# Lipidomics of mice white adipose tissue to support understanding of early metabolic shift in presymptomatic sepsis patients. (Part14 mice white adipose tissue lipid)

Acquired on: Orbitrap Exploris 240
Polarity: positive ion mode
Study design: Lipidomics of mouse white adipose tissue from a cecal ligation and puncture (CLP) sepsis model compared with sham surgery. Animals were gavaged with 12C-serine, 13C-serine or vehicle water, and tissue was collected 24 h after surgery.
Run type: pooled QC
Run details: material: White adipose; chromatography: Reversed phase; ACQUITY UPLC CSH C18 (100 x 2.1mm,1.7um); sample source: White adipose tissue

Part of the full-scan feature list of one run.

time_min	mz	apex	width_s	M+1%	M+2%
3.45	478.178	9.1e7	4	45	28
3.45	297.082	1.8e7	4	-	-
3.45	656.226	1.6e7	4	62	-
3.45	355.070	1.2e7	5	29	18
3.46	593.158	3.0e7	3	53	-
3.46	431.068	2.5e7	3	38	23
3.46	611.168	1.1e7	3	59	36
3.47	538.145	4.1e7	4	51	32
3.47	521.118	2.1e7	4	51	27
3.48	630.172	1.3e8	3	58	42
3.48	595.135	2.8e7	4	62	43
3.48	635.129	1.3e7	4	55	43
3.49	658.203	2.0e7	4	63	42
3.55	690.140	9.8e6	3	64	51
3.59	538.144	5.6e8	4	50	34
3.59	521.118	4.5e8	4	49	33
3.59	566.176	3.9e7	4	46	33
3.59	299.062	2.1e7	5	-	-
3.59	223.064	1.2e7	4	-	-
3.59	580.192	9.7e6	4	51	30
3.59	202.078	9.6e6	4	12	-
3.63	478.178	1.0e7	4	39	24
3.63	355.070	9.3e6	4	26	18
3.71	532.391	2.6e7	3	34	7
3.71	540.426	1.4e7	3	-	-
3.74	730.245	1.0e8	8	62	54
3.74	745.263	1.3e7	8	-	-
3.75	429.089	3.5e7	5	41	24
3.75	359.028	2.2e7	5	22	14
3.75	708.168	1.9e7	5	72	38
3.75	463.131	1.5e7	6	-	-
3.75	724.143	1.5e7	8	-	-
3.76	702.213	5.6e9	6	66	52
3.76	445.120	1.2e8	5	38	25
3.76	371.101	9.9e7	5	32	19
3.76	667.177	9.6e7	5	62	48
3.76	202.078	7.9e7	5	10	-
3.76	685.187	7.4e7	5	59	42
3.76	223.064	5.6e7	5	-	-
3.76	355.070	4.1e7	5	32	20
3.76	297.082	2.6e7	5	27	18
3.76	707.169	2.4e7	5	-	-
3.76	703.150	2.3e7	6	-	-
3.76	299.062	2.3e7	5	20	12
3.76	704.147	1.8e7	6	-	-
3.76	203.086	1.6e7	5	-	-
3.76	225.043	1.5e7	5	-	-
3.76	519.139	1.2e7	5	47	28
3.76	225.060	9.9e6	3	-	-
3.78	315.093	3.4e7	6	25	16
3.78	723.142	1.9e7	8	-	-
3.78	725.142	1.1e7	8	58	-
3.78	285.010	1.1e7	4	-	-
3.79	734.241	1.1e7	8	-	-
3.80	593.158	4.5e7	5	59	39
3.80	746.260	1.0e7	8	47	-
3.81	628.195	3.3e7	8	55	42
3.81	758.276	2.5e7	8	76	58
3.81	744.262	2.0e7	9	-	-
3.82	521.118	1.1e7	4	41	-
3.97	688.162	8.8e7	5	63	50
4.05	822.147	1.6e7	5	77	66
4.06	669.155	2.3e7	4	64	48
4.06	706.193	1.4e7	3	43	19
4.06	732.223	1.2e7	5	66	54
4.06	760.254	9.8e6	5	69	50
4.11	852.230	1.2e7	5	83	70
4.13	667.177	1.0e8	4	66	47
4.13	595.137	2.8e7	4	57	39
4.13	730.245	1.5e7	5	65	43
4.13	706.211	1.4e7	5	31	10
4.13	505.086	1.1e7	4	46	31
4.17	202.078	1.4e7	5	11	-
4.17	503.107	1.4e7	5	44	26
4.17	299.062	1.0e7	5	-	-
4.18	596.223	1.3e9	5	55	37
4.18	519.139	2.0e8	5	50	32
4.18	624.254	2.6e7	4	62	40
4.18	638.270	9.2e6	5	44	32
4.21	822.147	1.2e7	4	77	66
4.22	642.211	1.9e7	4	57	42
4.28	730.245	1.3e7	5	72	50
4.28	685.187	1.1e7	5	64	47
4.37	762.180	2.7e8	7	71	58
4.39	822.147	1.8e7	5	72	63
4.41	790.212	1.4e7	8	68	58
4.41	727.143	9.4e6	8	62	55
4.44	780.191	1.9e7	5	70	62
4.44	667.177	1.8e7	6	64	52
4.48	552.197	2.1e8	5	52	35
4.48	371.101	4.2e7	5	31	19
4.48	445.120	1.7e7	5	40	25
4.58	612.163	9.0e8	5	58	44
4.58	595.137	4.8e7	5	53	40
4.60	640.195	1.7e7	5	-	-
4.60	641.196	1.2e7	5	61	24
4.72	714.507	1.5e7	5	41	14
4.73	552.197	5.5e7	4	52	32
4.77	355.070	3.2e7	6	29	27
4.77	299.062	2.9e7	6	-	-
4.77	781.186	2.4e7	5	65	66
4.77	797.161	2.3e7	8	-	-
4.77	799.161	1.5e7	8	57	-
4.77	389.112	1.4e7	5	-	-
4.77	225.043	1.2e7	6	-	-
4.77	268.978	1.0e7	6	-	-
4.78	776.233	5.5e9	6	72	59
4.78	741.195	8.0e7	6	75	62
4.78	202.078	5.6e7	6	10	-
4.78	371.101	3.7e7	6	33	24
4.78	445.120	3.3e7	7	39	19
4.78	359.028	1.7e7	5	31	16
4.78	503.107	1.4e7	5	40	31
4.78	429.089	1.4e7	5	35	25
4.78	519.138	9.6e6	6	-	-
4.79	778.156	2.2e7	7	47	-
4.79	818.282	2.1e7	10	66	57
4.79	223.064	1.1e7	6	-	-
4.79	297.082	9.4e6	5	-	-
4.81	798.162	1.7e7	9	-	-
4.81	203.086	1.4e7	6	-	-
4.82	804.264	9.9e7	8	76	63
4.83	832.295	4.1e7	10	75	63
4.84	670.468	1.7e7	5	36	10
4.85	726.530	1.2e7	4	56	16
4.88	552.197	3.8e7	5	50	31
4.95	762.180	3.9e8	5	71	58
4.95	745.154	1.7e7	5	68	54
4.96	702.214	1.9e7	38	64	-
4.99	836.199	2.5e7	5	75	71
5.02	519.139	1.9e7	5	46	30
5.02	503.108	9.0e6	5	47	31
5.03	568.457	1.1e7	5	36	9
5.28	686.182	3.9e7	5	64	50
5.28	669.155	1.4e7	5	64	47
5.33	762.180	3.8e8	5	71	59
5.33	804.226	1.2e7	6	76	61
5.34	783.110	1.1e7	6	73	64
5.34	818.242	1.1e7	6	78	58
5.34	767.135	9.1e6	6	-	-
5.35	790.211	3.6e7	6	72	58
5.36	612.200	1.1e7	6	54	39
5.45	670.242	1.5e9	6	62	46
5.45	593.158	5.2e7	6	57	41
5.45	912.197	2.7e7	6	81	71
5.45	355.070	1.6e7	6	28	18
5.45	202.078	1.1e7	6	12	-
5.46	698.274	3.3e7	6	66	52
5.49	716.229	1.5e7	5	65	51
5.58	818.241	1.1e7	6	-	-
5.59	762.180	8.3e7	6	71	59
5.59	790.212	1.8e7	6	73	58
5.59	819.242	9.1e6	6	75	39
5.69	912.197	4.7e7	6	84	76
5.69	968.260	1.3e7	8	90	82
5.71	612.200	1.4e7	7	59	44
5.71	940.228	1.4e7	7	83	73
5.77	742.245	4.6e7	6	68	55
5.77	714.214	1.3e7	5	61	40
5.78	686.182	6.1e8	6	66	52
5.80	836.199	4.0e7	5	81	69
5.86	940.228	2.8e7	5	86	73
5.87	912.197	8.0e7	6	84	73
5.88	968.260	2.6e7	7	88	77
5.91	626.215	3.8e8	6	60	44
5.91	371.101	2.0e7	7	30	19
5.91	654.247	1.3e7	6	60	43
6.00	790.212	1.2e7	5	74	54
6.01	762.180	9.4e7	5	70	57
6.02	670.242	1.1e7	7	61	42
6.03	593.158	3.7e7	6	57	40
6.03	756.554	1.2e7	8	46	13
6.11	702.214	4.1e7	5	67	52
6.11	685.187	2.1e7	5	-	-
6.11	686.186	1.8e7	5	-	-
6.11	595.136	1.4e7	5	50	42
6.11	687.185	1.3e7	5	49	-
6.12	806.570	9.5e6	6	60	-
6.15	906.314	5.5e7	10	-	-
6.15	892.299	2.1e7	11	84	64
6.16	907.314	5.4e7	10	74	43
6.16	871.180	2.1e7	9	-	-
6.17	850.252	4.3e9	8	81	70
6.17	852.141	1.9e7	8	59	-
6.17	873.179	1.7e7	9	55	37
6.17	857.202	1.4e7	6	49	28
6.18	202.078	5.3e7	8	10	-
6.18	355.070	3.3e7	7	25	20
6.18	851.360	2.2e7	8	-	-
6.18	299.062	1.9e7	7	22	18
6.18	851.335	1.9e7	7	-	-
6.18	371.101	1.8e7	7	28	17
6.18	359.028	1.4e7	8	34	27
6.18	853.357	9.6e6	8	-	-
6.19	878.283	8.1e7	10	81	72
6.19	815.214	4.1e7	7	77	80
6.19	203.086	1.1e7	8	-	-
6.21	851.144	2.5e7	8	-	-
6.21	872.182	1.8e7	8	-	-
6.21	445.120	1.3e7	8	-	-
6.21	268.978	1.0e7	8	-	-
6.22	851.166	1.9e7	8	76	-
6.22	850.167	1.7e7	9	-	-
6.25	910.311	1.1e7	11	-	-
6.27	564.251	1.3e7	5	56	36
6.30	626.216	5.7e7	5	64	38
6.33	702.214	2.9e8	6	65	49
6.33	685.187	7.8e7	6	65	48
6.33	595.137	6.6e7	6	54	38
6.34	744.260	9.5e6	8	-	-
6.36	756.553	1.5e7	8	45	14
6.37	730.245	2.3e7	7	67	44
6.37	820.173	8.8e6	6	76	40
6.38	836.199	4.9e7	7	77	66
6.38	912.197	1.6e7	7	86	78
6.38	819.173	1.0e7	6	-	-
6.39	782.569	3.2e7	7	48	14
6.40	754.562	1.3e7	6	52	-
6.40	698.499	1.3e7	6	47	12
6.49	626.216	4.6e7	8	59	40
6.51	760.201	1.3e7	6	72	50
6.55	730.245	4.2e7	11	66	48
6.55	728.230	1.2e7	7	-	-
6.57	651.145	1.5e7	6	60	46
6.57	202.078	1.2e7	8	9	-
6.58	702.213	8.4e8	8	66	52
6.58	595.137	1.7e8	6	56	41
6.58	667.177	8.4e7	6	63	45
6.58	685.187	4.0e7	8	-	-
6.58	686.187	3.1e7	8	70	34
6.58	563.074	1.4e7	7	55	38
6.58	707.169	1.4e7	11	61	-
6.58	579.106	1.1e7	7	-	-
6.59	723.143	1.3e7	10	64	54
6.63	744.260	1.6e7	13	72	-
6.68	756.554	5.4e7	8	48	12
6.70	646.481	9.6e6	5	44	10
6.70	744.554	8.8e6	7	48	14
6.74	782.569	1.4e7	9	49	13
6.75	696.497	2.5e7	6	44	12
6.77	703.575	1.1e8	6	45	11
6.80	836.199	1.5e7	7	73	62
6.83	640.231	8.9e6	6	59	41
6.87	806.569	5.4e7	8	53	19
6.90	912.197	1.8e7	23	85	77
7.22	744.260	1.3e9	7	70	54
7.22	772.292	4.1e7	8	70	60
7.22	667.176	1.9e7	7	-	-
7.22	800.322	1.5e7	7	72	37
7.22	668.178	1.4e7	7	64	32
7.22	202.078	1.3e7	8	10	-
7.23	786.311	9.0e6	8	68	55
7.25	732.554	1.0e8	9	47	12
7.25	790.247	9.2e6	7	74	67
7.26	536.165	2.3e7	7	49	35
7.26	760.201	2.1e7	7	69	53
7.39	782.569	2.0e8	7	49	14
7.39	764.523	9.0e6	7	54	18
7.55	760.201	2.7e8	7	70	58
7.55	816.263	2.3e7	7	74	62
7.55	894.277	1.8e7	9	74	66
7.55	873.160	9.6e6	10	88	79
7.56	852.230	1.7e8	8	80	68
7.56	908.293	3.1e7	8	80	70
7.56	817.193	2.3e7	8	78	65
7.56	857.185	1.2e7	8	82	73
7.57	880.262	4.0e7	8	75	63
7.57	686.219	1.1e7	10	70	56
7.58	836.199	1.9e7	7	84	64
7.63	808.585	3.9e7	12	49	14
7.68	776.232	1.7e8	8	72	60
7.68	669.155	2.0e7	8	67	46
7.69	758.569	2.9e8	9	48	13
7.69	819.280	9.6e6	9	79	-
7.70	741.195	1.1e8	8	69	59
7.70	804.264	4.2e7	8	73	60
7.88	700.234	3.1e8	7	67	51
7.88	728.266	1.1e7	8	68	53
7.92	852.231	1.6e7	8	79	64
7.93	784.585	9.3e7	10	50	13
7.94	740.522	1.0e7	7	47	14
8.04	966.316	2.1e7	12	-	-
8.04	969.319	9.6e6	12	49	-
8.05	299.062	1.3e7	10	21	18
8.05	924.428	9.3e6	10	84	74
8.07	983.332	3.6e7	10	-	-
8.07	889.232	2.8e7	8	72	58
8.07	967.319	1.9e7	12	79	-
8.07	355.070	1.9e7	9	-	-
8.07	945.199	1.7e7	8	91	90
8.07	815.214	1.1e7	10	83	-
8.07	927.170	9.4e6	12	-	-
8.07	985.332	8.9e6	10	-	-
8.08	924.270	3.4e9	10	89	80
8.08	202.078	4.4e7	8	-	-
8.08	925.393	2.1e7	10	92	50
8.08	371.101	1.1e7	8	28	-
8.09	955.300	2.9e7	13	-	-
8.09	429.089	9.9e6	8	-	-
8.11	925.149	2.1e7	11	92	53
8.11	853.250	1.6e7	5	-	-
8.11	359.029	1.5e7	10	30	-
8.11	203.086	1.1e7	9	-	-
8.12	980.333	7.8e7	10	96	77
8.12	984.331	2.2e7	11	-	-
8.12	743.174	1.8e7	8	70	60
8.12	925.173	1.7e7	11	89	-
8.12	268.978	1.1e7	9	-	-
8.13	850.251	4.5e7	10	82	-
8.15	952.301	7.7e7	13	82	74
8.15	956.299	1.7e7	13	57	21
8.18	758.569	6.7e7	9	48	14
8.20	911.293	2.1e7	9	50	21
8.20	716.559	1.0e7	9	54	-
8.21	857.185	1.4e7	8	77	69
8.22	852.230	1.4e8	8	81	67
8.22	817.193	2.0e7	8	-	-
8.22	818.194	1.7e7	8	79	38
8.23	753.613	7.8e7	8	42	10
8.23	908.293	5.4e7	9	80	66
8.23	880.262	5.3e7	8	87	74
8.23	894.278	1.5e7	9	85	80
8.25	873.160	1.1e7	9	79	-
8.29	784.585	3.1e7	14	50	15
8.29	716.522	1.0e7	8	45	12
8.30	766.575	1.5e7	10	51	14
8.31	746.569	2.6e7	10	50	14
8.32	741.195	9.4e6	8	72	54
8.33	776.232	2.7e7	10	72	57
8.38	748.528	2.1e7	8	48	14
8.39	910.218	1.4e7	8	92	78
8.41	700.234	2.2e7	8	69	45
8.51	638.270	2.4e7	7	58	37
8.55	742.538	1.1e7	10	50	13
8.74	954.153	2.0e7	9	88	83
8.77	700.235	1.6e7	15	66	44
9.00	1104.170	3.2e7	12	104	103
9.01	632.525	3.4e7	8	44	11
9.02	637.480	1.6e7	8	43	9
9.02	653.454	1.1e7	8	42	15
9.02	1160.233	1.1e7	10	100	105
9.04	724.528	3.2e7	9	46	12
9.12	928.250	1.5e7	10	53	28
9.12	891.212	1.4e7	9	85	75
9.14	834.601	1.8e7	10	57	17
9.14	1044.204	1.7e7	14	100	96
9.26	734.569	5.6e7	11	46	12
9.48	834.219	9.2e6	9	-	-
9.49	1104.171	1.1e7	10	100	99
9.58	760.585	7.8e8	11	48	13
9.58	846.311	1.8e7	12	77	61
9.58	202.078	1.4e7	10	13	-
9.59	818.279	8.9e8	10	76	63
9.59	782.567	2.3e7	12	51	13
9.60	613.183	8.9e6	8	43	18
9.63	610.184	5.1e7	9	57	41
9.63	927.250	2.3e7	12	79	46
9.78	538.519	9.7e6	9	41	10
9.80	1104.170	1.4e7	10	101	105
9.84	810.601	1.5e8	10	51	15
9.84	924.270	2.0e7	13	89	-
9.84	792.554	1.2e7	9	51	16
9.85	786.601	7.9e7	12	48	13
9.89	936.234	1.2e7	12	-	-
9.89	938.233	9.6e6	11	56	-
9.90	894.187	2.1e8	10	84	76
9.90	834.220	9.0e7	10	81	67
9.92	937.234	1.1e7	11	-	-
9.92	950.249	1.0e7	11	83	73
9.95	922.218	3.0e7	10	83	72
10.20	1012.268	1.7e7	11	-	-
10.20	1014.267	1.5e7	10	63	33
10.22	984.237	7.5e7	10	92	87
10.23	1013.269	1.6e7	10	-	-
10.26	786.601	3.7e8	10	48	13
10.27	808.583	9.6e6	10	50	-
10.33	1044.204	7.0e7	10	-	-
10.33	1046.202	6.7e7	10	61	36
10.33	718.538	1.3e7	11	50	13
10.36	1045.204	7.0e7	10	-	-
10.36	608.525	5.2e7	9	40	9
10.36	613.480	2.1e7	7	46	11
10.36	629.454	1.3e7	7	40	13
10.36	1100.266	1.3e7	10	106	98
10.36	1049.201	1.2e7	10	41	-
10.45	774.253	1.3e8	8	75	57
10.50	834.220	2.0e8	11	81	67
10.51	817.193	2.2e7	10	76	-
10.52	963.253	1.3e7	10	-	-
10.52	1006.291	1.3e7	14	33	-
10.53	1055.352	5.8e7	16	-	-
10.53	355.070	1.3e7	12	33	-
10.56	998.289	2.4e9	12	94	87
10.56	1040.334	1.8e7	16	-	-
10.56	1019.217	1.5e7	12	86	92
10.56	1043.338	9.1e6	15	60	-
10.57	1056.351	5.4e7	16	64	38
10.57	202.078	4.4e7	11	11	-
10.57	999.180	1.3e7	13	-	-
10.57	964.253	1.1e7	11	80	-
